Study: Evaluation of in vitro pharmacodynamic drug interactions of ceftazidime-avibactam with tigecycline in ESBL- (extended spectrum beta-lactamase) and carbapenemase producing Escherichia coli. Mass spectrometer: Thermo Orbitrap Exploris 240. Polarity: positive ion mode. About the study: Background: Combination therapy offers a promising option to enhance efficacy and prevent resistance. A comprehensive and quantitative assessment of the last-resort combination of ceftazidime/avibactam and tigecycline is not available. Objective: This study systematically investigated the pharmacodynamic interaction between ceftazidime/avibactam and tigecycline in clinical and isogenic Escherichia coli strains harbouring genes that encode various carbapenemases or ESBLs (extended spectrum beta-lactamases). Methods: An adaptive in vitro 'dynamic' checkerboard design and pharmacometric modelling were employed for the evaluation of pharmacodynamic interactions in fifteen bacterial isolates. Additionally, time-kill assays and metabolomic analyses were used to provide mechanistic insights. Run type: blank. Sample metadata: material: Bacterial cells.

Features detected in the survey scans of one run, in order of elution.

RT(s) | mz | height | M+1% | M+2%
278 | 134.117 | 2.0e4 | - | -
279 | 150.058 | 3.6e5 | - | -
279 | 60.044 | 3.0e5 | - | -
279 | 70.065 | 2.8e5 | - | -
279 | 130.086 | 1.2e5 | 7 | -
280 | 148.097 | 1.1e5 | 8 | -
280 | 332.343 | 2.0e4 | - | -
283 | 181.988 | 3.0e4 | - | -
288 | 70.065 | 3.0e5 | - | -
289 | 88.112 | 7.7e4 | - | -
291 | 527.849 | 3.5e4 | - | -
293 | 72.081 | 2.8e5 | - | -
293 | 130.050 | 1.6e5 | - | -
293 | 243.279 | 6.4e4 | - | -
293 | 116.068 | 1.5e4 | - | -
293 | 124.087 | 1.4e4 | - | -
295 | 603.522 | 1.3e4 | - | -
298 | 86.096 | 3.2e5 | - | -
300 | 701.408 | 1.4e4 | - | -
302 | 90.091 | 4.8e4 | - | -
303 | 102.128 | 3.2e5 | - | -
303 | 70.065 | 2.7e5 | - | -
303 | 72.081 | 2.7e5 | - | -
305 | 254.161 | 1.9e4 | - | -
306 | 112.896 | 2.2e4 | - | -
307 | 332.343 | 1.9e4 | - | -
307 | 124.087 | 1.4e4 | - | -
311 | 332.320 | 1.2e4 | - | -
312 | 494.811 | 1.6e5 | - | -
312 | 527.849 | 5.8e4 | - | -
312 | 504.833 | 2.3e4 | - | -
314 | 171.149 | 8.7e4 | - | -
314 | 473.251 | 3.4e4 | - | -
315 | 150.058 | 4.0e5 | - | -
315 | 70.065 | 3.4e5 | - | -
315 | 72.081 | 3.2e5 | - | -
315 | 120.065 | 3.2e5 | - | -
315 | 74.096 | 1.9e5 | - | -
315 | 106.050 | 1.1e5 | - | -
315 | 74.060 | 1.1e5 | - | -
315 | 226.126 | 1.4e4 | - | -
317 | 575.490 | 1.7e4 | - | -
318 | 332.320 | 1.8e4 | - | -
320 | 150.058 | 2.9e5 | - | -
320 | 70.065 | 2.6e5 | - | -
324 | 494.811 | 3.3e4 | - | -
326 | 709.514 | 2.2e4 | - | -
327 | 120.102 | 2.0e5 | 6 | -
327 | 332.342 | 1.4e4 | - | -
329 | 116.082 | 1.5e4 | - | -
331 | 70.065 | 2.3e5 | - | -
337 | 86.096 | 4.0e5 | - | -
337 | 150.058 | 3.6e5 | - | -
337 | 72.081 | 2.8e5 | - | -
337 | 74.096 | 2.2e5 | 6 | -
337 | 134.081 | 1.0e5 | - | -
337 | 74.060 | 9.9e4 | - | -
337 | 124.087 | 1.4e4 | - | -
338 | 708.510 | 4.2e4 | - | -
338 | 233.078 | 1.4e4 | - | -
339 | 582.592 | 2.2e4 | - | -
340 | 76.076 | 3.2e4 | - | -
341 | 332.343 | 1.7e4 | - | -
341 | 124.087 | 1.4e4 | - | -
345 | 70.065 | 3.2e5 | - | -
345 | 332.318 | 1.5e4 | - | -
345 | 254.161 | 1.4e4 | - | -
347 | 150.058 | 3.4e5 | - | -
347 | 120.065 | 2.7e5 | - | -
347 | 102.128 | 2.4e5 | - | -
347 | 74.096 | 2.2e5 | - | -
347 | 164.128 | 1.8e5 | 9 | -
347 | 74.060 | 1.1e5 | - | -
347 | 210.112 | 2.0e4 | - | -
347 | 523.854 | 1.6e4 | 42 | -
348 | 168.069 | 1.5e5 | - | -
352 | 206.025 | 1.4e4 | - | -
353 | 140.070 | 1.9e4 | - | -
353 | 141.066 | 1.4e4 | - | -
354 | 70.065 | 2.2e5 | - | -
355 | 120.065 | 2.7e5 | - | -
355 | 480.352 | 1.5e4 | - | -
356 | 116.068 | 1.7e4 | - | -
357 | 134.081 | 9.8e4 | - | -
359 | 105.070 | 1.8e4 | - | -
359 | 124.087 | 1.4e4 | - | -
360 | 86.096 | 4.1e5 | - | -
360 | 72.081 | 3.0e5 | - | -
360 | 90.055 | 2.2e5 | - | -
360 | 168.069 | 1.6e5 | - | -
360 | 707.490 | 4.4e4 | 47 | -
365 | 150.112 | 1.9e5 | - | -
365 | 212.106 | 4.2e4 | - | -
365 | 86.096 | 3.7e5 | - | -
365 | 138.055 | 1.6e4 | - | -
366 | 581.572 | 2.1e4 | - | -
366 | 609.603 | 1.7e4 | - | -
368 | 332.320 | 1.6e4 | - | -
370 | 150.058 | 3.6e5 | - | -
370 | 150.112 | 3.1e5 | 6 | -
